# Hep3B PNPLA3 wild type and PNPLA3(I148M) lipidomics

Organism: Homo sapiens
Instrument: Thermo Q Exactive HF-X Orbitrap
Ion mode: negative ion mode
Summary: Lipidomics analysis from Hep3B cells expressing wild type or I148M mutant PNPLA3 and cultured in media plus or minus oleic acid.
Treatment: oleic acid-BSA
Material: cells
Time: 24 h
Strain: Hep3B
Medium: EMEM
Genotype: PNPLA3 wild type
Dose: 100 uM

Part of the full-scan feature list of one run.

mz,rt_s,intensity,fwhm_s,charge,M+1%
819.0788,537,1.7e5,7,1,53
819.9328,537,1.6e5,6,1,53
1091.4681,537,1.4e5,13,1,70
204.8792,537,1.3e5,10,-,-
794.5544,537,1.1e5,11,-,-
1494.0541,537,1.0e5,8,1,137
826.4008,537,9.3e4,10,-,-
205.1306,537,8.3e4,5,-,-
868.5699,537,7.0e4,13,-,-
430.0689,537,6.3e4,31,-,-
839.6185,538,2.2e5,6,1,50
743.5948,538,1.8e5,10,-,-
1085.4516,538,1.4e5,10,-,-
812.7222,538,1.3e5,11,-,-
715.6127,538,1.2e5,8,-,-
764.6068,538,8.4e4,17,-,-
236.9298,538,7.8e4,4,-,-
202.9283,538,5.8e4,5,-,-
795.5876,539,3.7e5,28,1,47
787.5223,539,2.8e5,10,1,51
552.4630,539,2.3e5,7,-,-
236.1050,539,1.1e5,12,-,-
212.8814,539,7.0e4,13,-,-
474.2859,539,6.6e4,4,-,-
218.8775,539,5.0e4,28,-,-
249.9635,539,2.6e5,68,-,-
219.8782,539,8.9e4,131,-,-
409.3108,539,4.2e4,5,-,-
923.4963,540,5.0e4,5,-,-
1066.6523,541,7.6e4,5,-,-
1354.7840,542,1.2e5,6,1,90
359.0707,542,4.2e4,11,-,-
631.4824,542,3.9e4,4,-,-
378.9181,543,5.0e4,32,-,-
842.5552,544,7.8e4,15,-,-
834.5099,544,4.7e4,5,-,-
718.5741,545,1.3e5,12,-,-
815.5612,545,7.7e4,9,1,61
275.0763,545,6.4e4,12,-,-
820.5659,545,4.8e4,7,-,-
691.5552,545,4.4e4,23,-,-
227.9814,546,4.2e4,7,-,-
312.1720,546,4.1e4,24,-,-
250.9644,546,4.0e4,7,-,-
881.4766,547,8.6e4,15,-,-
316.9476,547,6.9e4,39,-,-
520.9101,547,4.9e4,15,-,-
446.9054,547,4.8e4,23,-,-
760.4892,548,2.0e5,7,1,57
783.5185,548,6.8e4,21,-,-
226.9653,548,4.1e4,14,-,-
815.4961,548,4.1e4,7,-,-
869.5200,549,1.7e5,7,1,74
792.5396,549,6.9e4,15,-,-
224.8799,549,5.8e4,25,-,-
304.9140,549,5.0e4,39,-,-
767.4870,550,6.1e4,5,-,-
749.5984,550,2.1e5,28,-,-
406.1845,550,3.9e4,28,-,-
790.4847,551,1.5e5,14,-,-
858.4734,551,4.9e4,16,-,-
732.5198,551,4.8e4,8,-,-
869.5733,551,4.8e4,16,-,-
875.4611,552,5.1e4,14,-,-
1011.4833,552,5.0e4,16,-,-
821.5741,552,5.0e4,6,-,-
729.6110,552,4.5e4,7,-,-
701.5839,553,3.8e5,26,1,39
813.4905,553,2.4e5,15,1,41
662.4762,553,1.4e5,13,1,54
214.4897,553,1.3e5,17,-,-
750.6049,553,1.0e5,18,-,-
681.6151,553,7.9e4,13,-,-
943.4953,553,7.2e4,10,-,-
242.9943,553,5.1e4,24,-,-
882.4809,553,4.6e4,14,-,-
804.5757,553,4.5e4,17,-,-
875.5078,554,1.2e5,12,1,43
863.5050,554,1.0e5,8,-,-
791.4882,554,7.4e4,11,-,-
784.5210,554,6.7e4,14,-,-
746.4768,554,6.6e4,8,-,-
474.2853,554,4.5e4,9,-,-
735.5172,554,4.3e4,5,-,-
356.1440,554,4.3e4,18,-,-
333.0954,554,4.1e4,13,-,-
1079.4722,554,3.9e4,11,-,-
802.4646,555,7.6e4,8,-,-
745.4256,555,6.8e4,12,2,74
302.8282,555,4.3e4,26,-,-
796.6342,555,4.3e4,33,-,-
481.3323,556,9.1e4,7,1,39
775.6179,556,6.1e4,24,-,-
310.9309,556,5.5e4,49,-,-
716.5310,557,6.6e4,12,-,-
271.2278,557,5.6e4,20,-,-
1017.5012,557,4.9e4,14,-,-
239.1286,557,4.2e4,5,-,-
634.4453,558,7.5e4,9,-,-
810.5318,559,2.3e5,12,1,57
898.5604,559,1.8e5,13,1,59
657.4987,559,1.4e5,6,1,44
559.4001,559,6.8e4,6,1,50
776.6226,559,4.5e4,15,-,-
1054.6527,560,2.3e5,7,1,63
229.1442,560,4.7e4,23,-,-
889.5217,561,1.1e5,8,-,-
831.5030,562,5.3e4,9,-,-
359.0709,562,4.7e4,27,-,-
916.5328,563,1.0e5,10,1,61
314.1122,563,5.6e4,36,-,-
629.4427,563,5.4e4,15,-,-
949.5110,564,9.4e4,20,1,52
804.5203,565,3.1e5,7,1,52
940.5671,565,2.8e5,6,1,46
901.4759,565,5.2e4,14,-,-
832.5101,565,4.6e4,10,-,-
226.9654,565,4.0e4,26,-,-
839.5057,566,2.0e5,10,1,41
1086.6803,566,5.6e4,8,-,-
1014.4459,566,5.2e4,12,-,-
250.9644,566,5.2e4,33,-,-
530.3094,566,4.8e4,26,-,-
836.5457,567,2.2e5,14,1,55
788.5244,567,5.0e4,20,-,-
295.2276,567,4.3e4,19,-,-
924.5762,568,7.5e4,6,1,40
630.4485,568,4.6e4,14,-,-
688.4919,569,3.2e5,17,1,49
771.5655,569,1.1e5,15,-,-
754.5031,569,1.0e5,6,1,53
866.5171,569,8.2e4,12,1,69
694.5030,569,5.1e4,10,-,-
242.9943,569,4.6e4,17,-,-
742.5487,569,2.0e5,9,1,44
214.4872,569,9.5e4,17,-,-
918.5459,569,6.7e4,13,1,49
369.3371,569,6.1e4,10,-,-
756.4821,569,5.8e4,17,-,-
838.5520,569,4.6e4,13,-,-
884.4884,570,1.4e5,16,1,54
952.4751,570,9.7e4,13,1,50
765.5044,570,4.0e4,12,-,-
878.4711,571,7.3e4,19,-,-
1020.4633,571,6.1e4,11,-,-
908.4924,571,4.3e4,14,-,-
227.0922,571,4.0e4,15,-,-
786.5304,572,5.4e4,24,-,-
946.4594,572,5.0e4,17,-,-
772.5662,572,4.6e4,5,-,-
1082.4320,572,4.1e4,9,-,-
680.4661,573,2.3e5,7,1,49
608.4505,573,9.0e4,5,-,-
975.5228,574,9.8e4,6,1,48
344.9789,574,8.0e4,43,-,-
744.5198,574,6.5e4,11,-,-
540.4634,574,4.8e4,9,-,-
239.1286,574,4.1e4,17,-,-
896.4673,575,9.5e4,11,1,56
721.5507,576,3.9e5,11,1,46
828.4794,576,2.3e5,8,1,48
706.4660,576,2.2e5,9,1,50
964.4543,576,9.3e4,6,-,-
874.4828,576,5.1e4,5,-,-
1032.4421,576,4.7e4,5,-,-
564.4030,577,2.1e5,7,1,36
890.4505,577,6.3e4,9,-,-
778.4653,577,6.3e4,7,-,-
652.4557,577,5.4e4,13,1,64
958.4369,577,5.1e4,6,-,-
666.4924,577,4.6e4,7,-,-
733.5040,578,1.8e5,6,1,44
847.5471,578,6.5e4,18,-,-
486.9964,578,5.5e4,18,-,-
212.9643,578,4.5e4,17,-,-
297.2433,579,5.2e4,14,-,-
842.6319,580,4.2e4,8,-,-
874.5608,581,2.7e5,13,1,58
1019.2230,581,7.8e4,5,1,68
775.6168,581,6.8e4,12,-,-
916.4660,581,4.8e4,4,-,-
951.2339,582,1.7e5,6,1,88
910.5038,582,1.3e5,18,1,56
774.6118,582,7.7e4,11,-,-
223.0279,582,5.8e4,5,-,-
313.0783,582,5.4e4,5,-,-
782.4971,582,4.7e4,18,-,-
842.5164,583,3.9e5,23,-,-
854.4957,583,1.7e5,9,1,48
922.4846,583,5.0e4,7,-,-
573.4160,584,1.4e5,9,1,47
1084.6628,585,2.6e5,8,1,54
780.5172,586,1.7e5,6,1,44
793.5028,586,1.6e5,7,1,62
214.4871,586,1.5e5,7,-,-
1340.7373,586,8.6e4,7,-,-
972.4751,586,5.9e4,14,-,-
993.4922,586,1.1e5,6,1,64
893.5352,586,8.6e4,16,-,-
1061.4791,586,6.6e4,4,-,-
